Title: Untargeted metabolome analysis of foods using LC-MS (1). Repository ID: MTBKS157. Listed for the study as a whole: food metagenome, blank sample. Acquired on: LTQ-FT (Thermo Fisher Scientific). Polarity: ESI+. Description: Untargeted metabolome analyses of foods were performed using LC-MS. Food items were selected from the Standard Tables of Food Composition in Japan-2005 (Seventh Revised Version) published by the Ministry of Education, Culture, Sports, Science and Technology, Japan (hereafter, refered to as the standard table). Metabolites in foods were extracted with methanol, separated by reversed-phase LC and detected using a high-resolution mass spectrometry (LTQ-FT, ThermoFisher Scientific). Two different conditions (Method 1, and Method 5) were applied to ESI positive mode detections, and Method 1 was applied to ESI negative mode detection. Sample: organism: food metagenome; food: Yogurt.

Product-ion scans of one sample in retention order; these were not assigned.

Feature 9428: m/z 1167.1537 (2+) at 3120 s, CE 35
1793.6578:14 1900.2133:11 1905.0052:7 1910.5695:7 1924.3928:23 1925.1545:18 1929.1217:23 1933.3635:8 1946.0768:9 1955.2032:40 1958.0172:7 1964.7062:8 1976.3411:100 1979.1442:48 1983.3536:6 1991.9221:12 1994.0336:11 1998.5583:10

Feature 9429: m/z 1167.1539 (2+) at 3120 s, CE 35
1049.8552:25 1050.8855:89 1051.6660:26 1073.5486:28 1098.6758:25 1107.6549:100 1147.5786:25 1154.7214:31 1465.0051:35 1926.1849:35 1933.8195:68 1964.5580:29 1971.2415:41 1974.8578:97 1989.8053:84 1997.1439:26 1997.8948:88 1998.6385:69

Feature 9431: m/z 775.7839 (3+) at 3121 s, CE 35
441.3773:3 661.4620:3 699.0477:8 727.4636:4 736.8260:100 738.2284:4 792.4796:4 943.1162:20 1048.1940:79 1104.7365:38 1174.5898:5 1925.9709:6 1949.3536:8 1985.8593:7 1987.3925:3 1991.2765:3 1998.3590:3 1999.5929:6

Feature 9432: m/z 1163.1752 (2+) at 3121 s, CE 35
865.4366:30 898.7141:30 1048.2949:100 1061.5215:14 1094.7329:23 1095.8806:14 1104.8391:94 1151.7549:59 1231.4617:20 1264.8447:26 1427.7400:22 1460.9634:65 1462.0725:21 1583.8831:25 1584.9181:14 1589.9750:17 1885.1501:33 1989.6805:34

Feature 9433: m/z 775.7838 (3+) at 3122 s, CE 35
736.6789:13 942.9738:9 1048.1357:26 1104.7014:13 1871.9845:9 1893.4119:14 1932.0973:10 1954.7917:13 1956.1659:55 1963.7438:100 1968.3136:15 1975.0841:24 1981.0016:11 1986.2496:13 1989.4280:16 1992.0408:27 1996.2438:32 1999.4545:10

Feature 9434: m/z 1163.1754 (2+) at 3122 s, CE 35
865.3367:24 898.6853:21 1048.3789:95 1061.5500:22 1094.8374:26 1095.9058:14 1104.8650:100 1151.7664:55 1152.7841:22 1231.7120:22 1264.8523:23 1427.7097:20 1460.9752:49 1461.9865:29 1583.9127:23 1589.9735:17 1885.0126:23 1886.0125:22

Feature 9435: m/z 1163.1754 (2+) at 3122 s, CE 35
742.3762:15 865.4583:35 898.7126:37 1048.0500:85 1061.4590:25 1094.8025:40 1104.6379:100 1151.8870:83 1231.7274:27 1264.9481:33 1427.6440:29 1461.0369:89 1583.8799:35 1590.0977:23 1885.0575:59 1931.4574:12 1941.6818:22 1979.1224:20

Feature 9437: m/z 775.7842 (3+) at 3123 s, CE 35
699.1009:19 736.8708:100 737.7690:6 738.6581:6 943.0854:18 1048.1293:85 1048.7667:15 1104.7252:51 1896.6750:9 1912.8793:7 1961.7081:14 1966.5739:6 1976.3756:18 1981.5676:4 1987.7782:12 1996.6989:7 1997.5120:6 1998.3368:7

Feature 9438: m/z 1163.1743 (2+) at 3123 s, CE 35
865.3917:25 898.7516:27 1048.3201:98 1061.5720:23 1094.7070:35 1095.8473:17 1104.8442:100 1151.7903:68 1231.7651:20 1264.8544:26 1427.6619:26 1461.0211:80 1461.9767:21 1583.9613:26 1590.0286:17 1885.0959:39 1886.0829:16 1945.0990:24

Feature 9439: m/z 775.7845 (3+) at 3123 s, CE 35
736.7369:98 943.0345:25 1048.0806:94 1104.6277:39 1895.0287:36 1903.1339:33 1926.5634:57 1956.4879:26 1969.3663:32 1970.4841:53 1973.8087:35 1979.2594:26 1984.0706:44 1985.8656:66 1986.4739:100 1987.4119:26 1990.7152:49 1996.8715:28

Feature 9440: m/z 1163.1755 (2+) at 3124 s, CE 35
865.2981:43 898.6167:41 1048.0925:99 1061.3987:22 1094.8260:24 1104.6096:100 1145.6919:18 1151.8440:82 1231.7488:31 1264.7479:31 1427.6333:33 1461.0118:97 1584.0179:30 1590.0292:30 1885.0314:55 1954.6902:17 1976.8362:17 1996.5748:36

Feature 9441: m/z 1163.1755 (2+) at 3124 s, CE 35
865.3716:24 898.6968:28 1048.4589:100 1061.4883:18 1094.7113:23 1095.8743:18 1104.5488:38 1105.2065:85 1151.7881:55 1152.7577:22 1264.9949:22 1427.7091:21 1460.9473:61 1462.0270:28 1583.9703:21 1885.1713:25 1886.1163:21 1998.4567:40

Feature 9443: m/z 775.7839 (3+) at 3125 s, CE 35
699.1664:13 727.5562:4 736.9100:100 738.4049:3 742.4587:3 792.5972:4 941.0400:3 943.2692:23 1048.3716:97 1104.8312:34 1922.4186:4 1945.8669:3 1948.1316:5 1955.4221:5 1969.9407:5 1987.7312:3 1990.8098:6 1992.8923:5

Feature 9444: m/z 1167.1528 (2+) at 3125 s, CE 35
1897.4886:15 1913.6967:15 1918.1985:50 1924.0433:100 1943.7610:15 1944.5520:20 1947.8063:18 1950.6473:20 1959.4148:20 1966.4823:19 1976.4467:20 1980.8241:25 1986.6926:15 1987.7152:47 1989.6569:14 1992.1898:41 1993.4564:18 1995.8209:31

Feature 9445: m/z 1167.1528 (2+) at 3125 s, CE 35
1050.9603:8 1843.4938:14 1852.2268:27 1905.6249:12 1953.2678:10 1955.6544:13 1958.0558:11 1966.9548:12 1972.0887:17 1978.2592:16 1978.9519:25 1981.1027:35 1985.4457:10 1988.9661:23 1992.6262:10 1993.7299:96 1995.5750:100 1999.1813:8

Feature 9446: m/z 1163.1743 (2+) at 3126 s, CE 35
865.3466:36 898.7032:39 1048.1421:77 1061.5155:23 1094.7371:35 1104.5862:100 1151.7622:92 1231.6279:24 1264.8467:35 1427.7159:33 1460.9576:100 1583.9017:46 1590.0587:28 1885.0457:43 1989.6859:88 1990.7396:34 1993.4402:19 1997.9835:23

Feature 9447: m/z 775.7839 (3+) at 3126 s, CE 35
736.7735:22 1048.1351:14 1853.3578:8 1867.0197:7 1928.0355:12 1945.8645:8 1953.5828:49 1958.6693:12 1964.8829:13 1966.8606:16 1969.3772:23 1970.6115:17 1972.3236:8 1974.1337:8 1975.0461:16 1990.0569:7 1992.3231:100 1998.8864:16

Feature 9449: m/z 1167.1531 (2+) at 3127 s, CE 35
1887.6298:15 1904.0182:13 1928.8517:12 1930.6791:15 1939.5032:12 1944.2311:11 1950.9532:59 1952.4586:12 1957.3792:19 1959.8087:25 1960.9734:18 1962.5885:16 1968.2347:21 1969.6720:37 1973.5265:13 1975.5262:33 1995.3103:42 1999.8489:100

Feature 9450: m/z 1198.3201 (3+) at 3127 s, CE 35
1892.9117:18 1906.6796:16 1909.1241:9 1938.9857:23 1941.9789:13 1959.9054:18 1964.1780:99 1973.7577:13 1979.4500:50 1981.0350:100 1982.0092:17 1983.4467:25 1987.4547:77 1988.2181:12 1991.6930:55 1992.5339:22 1998.3025:20 1999.2260:15

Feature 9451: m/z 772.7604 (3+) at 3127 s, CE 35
630.6237:49 631.4402:17 723.6163:100 908.6426:12 909.6001:13 922.3372:12 1057.6174:12 1058.6766:20 1059.7137:12 1084.5861:11 1085.2227:17 1259.9562:17 1260.8417:19 1261.8009:13 1966.3463:10 1987.2792:7 1996.9921:16 1998.3622:50

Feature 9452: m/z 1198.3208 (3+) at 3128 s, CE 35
1894.3632:100 1914.3322:20 1940.4417:20 1954.5427:66 1955.7633:89 1961.6207:20 1967.0808:26 1970.0583:23 1979.4104:20 1982.0803:77 1986.1573:40 1986.9464:36 1988.7355:21 1989.3778:23 1990.4835:22 1992.2980:45 1993.4750:22 1994.8766:50

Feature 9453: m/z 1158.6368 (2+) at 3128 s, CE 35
933.5610:16 1010.4280:17 1058.4983:27 1059.4761:27 1116.9099:22 1125.6266:26 1142.6882:100 1143.7090:81 1260.6174:30 1261.7499:25 1950.2194:27 1957.4323:55 1966.5530:22 1970.7931:76 1975.7557:24 1986.7115:49 1988.0941:47 1999.6516:21

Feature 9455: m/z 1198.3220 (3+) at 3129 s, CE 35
1843.7242:19 1859.7966:15 1895.2584:13 1903.4918:14 1919.7833:13 1941.2986:21 1958.9905:44 1964.4738:46 1967.0266:100 1969.7389:39 1973.4808:20 1984.0944:13 1985.6996:18 1986.7706:24 1988.8907:58 1990.0588:29 1995.4451:68 1997.1057:64

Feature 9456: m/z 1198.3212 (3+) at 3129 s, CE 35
1176.3876:12 1885.4113:12 1890.4586:24 1919.7024:28 1928.8533:11 1937.2170:21 1939.7365:21 1956.2067:33 1969.2709:13 1979.0887:100 1981.3829:62 1983.0985:14 1985.0023:61 1986.2255:17 1986.8385:12 1991.1644:39 1993.9203:10 1996.2332:89

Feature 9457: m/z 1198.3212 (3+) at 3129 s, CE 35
1375.3518:14 1384.2344:37 1866.9452:14 1906.8860:27 1909.9852:24 1910.8392:14 1911.4968:21 1918.0291:34 1935.0802:46 1946.0365:58 1956.3821:59 1964.3546:23 1965.6140:67 1968.1428:23 1976.9475:71 1987.5170:100 1992.8253:31 1997.0623:33

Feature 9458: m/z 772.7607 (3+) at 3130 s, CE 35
630.7860:35 631.4387:9 723.6576:62 922.1983:7 1057.5859:8 1058.6135:8 1059.7390:9 1084.9197:19 1259.6730:8 1260.6545:10 1261.8252:7 1890.4484:15 1934.7128:18 1942.5417:16 1980.9906:18 1991.5907:10 1994.7728:100 1998.1556:17

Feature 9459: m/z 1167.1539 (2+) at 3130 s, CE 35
1902.1584:22 1908.2169:21 1918.6930:20 1926.3723:35 1929.1072:83 1930.2419:26 1948.9386:24 1958.2141:47 1959.1434:18 1960.8195:19 1963.2687:31 1969.7777:34 1972.6604:15 1986.2488:35 1992.6008:23 1993.7252:42 1995.5985:19 1998.7362:100

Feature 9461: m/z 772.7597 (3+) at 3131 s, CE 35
475.3300:14 580.7695:16 583.4629:16 630.3701:85 723.1223:100 809.5924:8 908.6198:33 921.5586:19 1032.6660:8 1057.5551:54 1084.0991:25 1160.8538:8 1259.6171:63 1942.0525:14 1967.1892:8 1981.0997:11 1982.4315:14 1998.0145:9

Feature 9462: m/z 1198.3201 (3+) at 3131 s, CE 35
1154.5156:18 1176.4329:18 1860.2805:18 1888.1476:23 1902.1727:27 1921.1643:37 1928.5074:29 1953.2664:18 1966.7428:33 1971.0699:100 1977.5457:31 1980.0748:49 1984.8466:18 1985.8284:19 1990.5968:27 1992.3138:60 1993.3615:30 1997.0297:83

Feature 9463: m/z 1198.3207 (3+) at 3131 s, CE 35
1176.3572:15 1383.9358:34 1866.5945:23 1885.7521:26 1897.4651:21 1908.8805:22 1915.5603:21 1928.1541:29 1937.6124:23 1944.7240:18 1963.4301:20 1967.2052:41 1977.2385:100 1987.0160:22 1988.6256:15 1993.3723:15 1998.4037:35 1999.1458:24

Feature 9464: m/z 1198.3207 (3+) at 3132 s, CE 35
827.4994:78 828.5719:18 926.5472:26 1032.6858:24 1334.7389:28 1375.1333:21 1383.7070:78 1384.3514:100 1666.3392:26 1675.2067:68 1734.9379:64 1735.9012:30 1883.8185:19 1949.2177:21 1976.6222:49 1981.7058:34 1991.5573:70 1996.9026:20

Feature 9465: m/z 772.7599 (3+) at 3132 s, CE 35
581.2574:12 630.6656:45 631.3879:10 723.4775:100 908.5182:11 909.5770:10 921.9193:17 1057.6482:13 1058.6016:21 1084.4258:23 1085.1206:22 1259.6354:14 1260.7587:22 1925.2489:18 1951.8827:18 1970.4441:11 1975.2595:12 1978.7864:10

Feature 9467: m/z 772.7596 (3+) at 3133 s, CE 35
454.7037:5 475.3034:10 580.8138:17 583.4111:12 630.3140:81 723.0883:100 725.3572:6 908.5158:27 921.4628:9 1032.6108:6 1057.6592:56 1084.1451:30 1160.5839:16 1259.6876:54 1934.8075:9 1959.1390:24 1991.1730:10 1998.0570:31

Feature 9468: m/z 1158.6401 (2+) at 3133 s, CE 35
682.3125:10 1007.6742:7 1008.6490:8 1009.6677:12 1057.5405:76 1084.0077:12 1241.8011:12 1259.6775:100 1841.9973:15 1955.1285:7 1960.8734:16 1963.0258:12 1963.9437:30 1974.4064:10 1990.8088:15 1993.3093:8 1997.9037:20 1999.5153:15

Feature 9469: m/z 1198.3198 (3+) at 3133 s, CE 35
1307.4205:5 1884.3060:6 1898.5193:7 1905.5569:9 1912.3831:4 1932.4313:5 1948.1886:5 1953.6656:12 1960.9337:11 1968.9708:17 1972.6144:4 1977.7899:6 1981.8993:5 1986.2106:7 1991.3041:100 1992.5510:14 1994.0876:9 1997.5189:10

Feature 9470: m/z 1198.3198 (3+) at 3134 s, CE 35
827.4304:37 828.4688:17 868.3271:11 1032.7249:8 1334.6270:11 1384.2899:100 1666.2516:11 1675.2485:13 1675.9052:14 1734.8168:16 1735.8610:18 1736.7850:7 1952.1088:12 1958.0831:7 1990.0248:11 1991.8640:18 1994.3290:9 1998.8948:11

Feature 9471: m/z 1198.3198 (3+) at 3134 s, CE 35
1912.9772:12 1923.8192:26 1931.6995:7 1935.7543:7 1939.0725:10 1947.4645:8 1948.2645:8 1963.8606:20 1968.5085:16 1974.7640:12 1977.8665:9 1983.6960:11 1986.1395:9 1987.7719:6 1989.1941:100 1995.5092:23 1997.8230:17 1999.7424:12

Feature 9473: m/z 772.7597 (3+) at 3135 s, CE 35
475.2784:9 580.7681:14 630.4388:72 723.0518:100 809.5374:8 908.6179:29 921.4917:19 1032.8474:8 1057.6099:48 1083.9966:23 1160.6879:9 1259.7953:39 1872.4431:8 1945.9938:9 1947.3353:33 1972.9852:18 1974.8353:20 1977.1814:9

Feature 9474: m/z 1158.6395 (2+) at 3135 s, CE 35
682.6302:6 683.6226:4 908.5103:4 1007.5731:7 1008.4795:4 1009.6996:5 1057.5784:79 1084.0719:8 1241.6030:11 1255.6122:4 1259.7184:100 1841.4764:5 1842.2152:8 1953.9237:10 1974.1228:5 1981.5934:4 1989.4011:4 1995.4563:21

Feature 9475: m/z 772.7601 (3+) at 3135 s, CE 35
630.4007:36 723.0842:64 908.4974:26 1057.5632:44 1259.7660:56 1840.3395:60 1943.0271:42 1958.2955:76 1964.0013:57 1972.4550:66 1973.8367:59 1978.5618:47 1982.1732:34 1984.6423:25 1985.7209:53 1992.2855:100 1997.4862:43 1998.2625:25

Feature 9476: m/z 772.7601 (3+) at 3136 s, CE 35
475.2782:10 580.8610:10 583.4415:10 630.4321:79 723.1407:100 908.5167:30 909.6501:5 921.4814:9 1032.6276:7 1057.6187:37 1058.6482:11 1084.0752:15 1084.7037:9 1160.6406:13 1259.6865:39 1260.7814:9 1906.6008:7 1985.6511:5

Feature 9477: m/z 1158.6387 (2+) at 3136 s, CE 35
682.3818:22 683.4536:41 1008.5552:40 1009.4568:20 1929.9474:24 1938.8079:53 1956.5780:25 1963.4880:27 1965.4275:14 1967.4552:22 1972.9280:46 1976.0613:100 1983.5486:65 1984.6488:22 1988.5468:11 1989.7277:13 1992.0526:12 1993.2833:21

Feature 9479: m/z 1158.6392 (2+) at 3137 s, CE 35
475.0753:8 683.5198:10 1008.6699:13 1009.6312:14 1057.5284:78 1084.0581:12 1241.7031:13 1259.6603:100 1842.0372:8 1931.8884:21 1937.1798:10 1939.2418:28 1940.4446:10 1955.4021:13 1970.9998:8 1976.6091:11 1998.4436:23 1999.6531:17

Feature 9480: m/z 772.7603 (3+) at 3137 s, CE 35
1846.6467:29 1902.4347:18 1929.2565:39 1937.7015:100 1946.4628:24 1968.8104:23 1970.2955:25 1973.4484:18 1974.2377:23 1975.0011:29 1982.7028:39 1984.7258:39 1986.3656:42 1989.4449:41 1992.2958:30 1993.0968:74 1994.5299:50 1995.7902:20

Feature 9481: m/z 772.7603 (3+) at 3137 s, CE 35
475.3328:9 580.8345:14 583.4407:10 630.3121:55 630.9859:17 723.1215:100 809.5975:9 908.5171:28 921.7571:15 1032.6438:7 1057.5909:39 1058.5193:10 1084.2084:28 1160.6141:7 1259.5958:40 1260.6792:18 1979.9965:7 1991.7599:9

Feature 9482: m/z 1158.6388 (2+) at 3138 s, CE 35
682.3898:17 683.3925:33 1008.5924:34 1009.6836:22 1914.2345:12 1965.4508:71 1966.3782:18 1969.6066:15 1972.3254:12 1978.2069:12 1981.0653:37 1981.8503:19 1985.8156:21 1986.9807:12 1988.2147:16 1991.7997:84 1997.5033:13 1998.8014:100

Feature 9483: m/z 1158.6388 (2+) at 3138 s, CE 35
1009.6312:14 1057.6196:82 1058.5709:27 1084.5349:11 1241.8950:15 1242.7156:11 1259.6705:100 1260.7034:40 1862.2330:8 1965.6194:10 1972.5148:29 1974.6117:14 1987.2200:8 1988.6849:9 1995.6195:26 1996.6656:8 1998.2770:9 1999.5563:8

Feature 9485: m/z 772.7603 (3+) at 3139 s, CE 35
1880.1591:23 1888.6891:7 1929.6853:13 1933.3610:23 1944.3646:6 1958.4967:7 1964.0621:8 1969.8953:36 1976.2770:6 1977.8474:18 1979.7767:11 1985.2823:42 1991.5951:5 1994.4005:7 1996.1547:22 1997.4108:100 1998.3580:17 1999.6102:6

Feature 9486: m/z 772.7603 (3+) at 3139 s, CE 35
475.3157:10 580.7945:18 583.4312:12 630.4260:72 723.1527:100 908.5795:26 921.7095:13 1057.5691:43 1058.7356:13 1084.0076:17 1084.6167:10 1259.6573:35 1260.7190:12 1970.7660:28 1974.6682:8 1990.5554:16 1991.2882:21 1993.2317:9

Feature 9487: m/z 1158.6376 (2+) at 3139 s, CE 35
682.4139:15 683.3903:13 684.4700:7 1008.5068:16 1009.6528:7 1918.2073:100 1920.1049:10 1932.6370:7 1957.6407:19 1966.2468:11 1969.5325:17 1971.4781:8 1975.9301:24 1984.5846:5 1987.7101:13 1991.9310:22 1996.3734:52 1998.0393:17

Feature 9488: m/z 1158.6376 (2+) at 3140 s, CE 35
682.4644:8 1057.5986:90 1058.6088:28 1084.0859:10 1143.5244:10 1241.7773:12 1259.6781:100 1260.7417:60 1841.7894:12 1845.3026:11 1955.4596:8 1958.9651:22 1960.9519:15 1971.9296:11 1978.2747:9 1985.1156:9 1987.0149:10 1992.2655:31

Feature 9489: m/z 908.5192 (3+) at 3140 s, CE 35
583.4794:46 809.5822:27 880.5715:39 891.5700:32 1860.0338:89 1871.4808:38 1899.4869:32 1940.8079:60 1954.8206:62 1958.2931:34 1963.9749:61 1965.3773:38 1966.1449:100 1974.2673:45 1986.8009:70 1988.7479:67 1990.0924:95 1999.9813:57

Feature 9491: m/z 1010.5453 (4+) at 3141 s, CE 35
583.4458:5 1895.0662:6 1902.0631:7 1923.0149:6 1933.9623:12 1948.9695:8 1952.6454:17 1978.6049:100 1980.5018:27 1982.2113:22 1983.6659:7 1987.6224:9 1988.4172:9 1989.7283:9 1993.2811:13 1994.9589:9 1996.6635:11 1998.4783:10

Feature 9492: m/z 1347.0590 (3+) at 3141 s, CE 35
1483.9215:16 1765.8400:16 1796.4139:30 1904.8138:20 1929.9877:22 1933.7677:40 1951.2073:33 1952.8191:15 1955.5656:40 1970.4349:33 1973.2975:100 1976.7169:63 1987.4210:17 1992.6072:18 1993.6744:18 1995.1632:47 1995.8811:21 1997.4366:71

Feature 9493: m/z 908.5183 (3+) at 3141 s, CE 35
583.4031:9 653.1823:9 1039.5992:8 1950.7722:9 1955.8303:26 1956.7068:35 1958.9377:18 1961.8690:20 1964.4226:10 1973.4164:33 1978.9835:17 1980.6075:100 1987.4379:15 1988.9594:14 1990.0662:10 1996.4926:13 1997.8378:11 1999.6897:30

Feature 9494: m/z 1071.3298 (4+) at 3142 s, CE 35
1043.5311:13 1896.5411:20 1912.6808:16 1940.7146:32 1948.0095:31 1949.0284:74 1953.6139:15 1956.7893:29 1968.7953:64 1971.4124:26 1973.2843:22 1977.1545:15 1978.5966:18 1983.0282:16 1986.3445:18 1991.0588:57 1992.8781:100 1994.9681:23

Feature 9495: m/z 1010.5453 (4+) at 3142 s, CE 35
1905.0592:25 1906.4573:39 1936.5046:35 1937.9100:25 1951.5378:22 1966.1605:42 1968.3187:55 1973.2045:20 1974.0367:21 1982.1464:41 1983.0321:30 1984.9681:20 1991.2570:100 1992.6998:22 1994.2018:21 1996.0199:14 1997.2655:18 1998.1925:16

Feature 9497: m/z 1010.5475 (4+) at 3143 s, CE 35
1911.9768:15 1914.5588:23 1921.9259:14 1944.8014:16 1946.4553:18 1950.5272:100 1956.0365:26 1959.5062:16 1964.4520:89 1969.0385:19 1978.3821:13 1980.7161:23 1988.8416:19 1991.8220:38 1994.6530:14 1997.8846:26 1998.6837:14 1999.4420:60

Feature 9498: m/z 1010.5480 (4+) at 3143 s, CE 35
1808.0798:7 1856.9846:16 1901.5149:12 1905.3019:5 1918.7997:100 1933.9066:6 1948.6163:7 1953.4568:20 1954.8297:35 1976.7523:6 1982.3722:16 1985.7839:33 1986.8676:12 1987.7024:5 1991.1520:8 1995.3746:6 1996.4398:69 1998.5554:34

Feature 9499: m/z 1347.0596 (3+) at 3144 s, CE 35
1851.1117:5 1900.5857:7 1902.7050:5 1912.6996:7 1934.9501:5 1950.8932:5 1954.3547:6 1955.9532:17 1958.8937:6 1960.9475:100 1963.5297:13 1970.7087:5 1984.0886:43 1986.4567:12 1994.6163:8 1997.7587:5 1999.0731:21 1999.7838:5
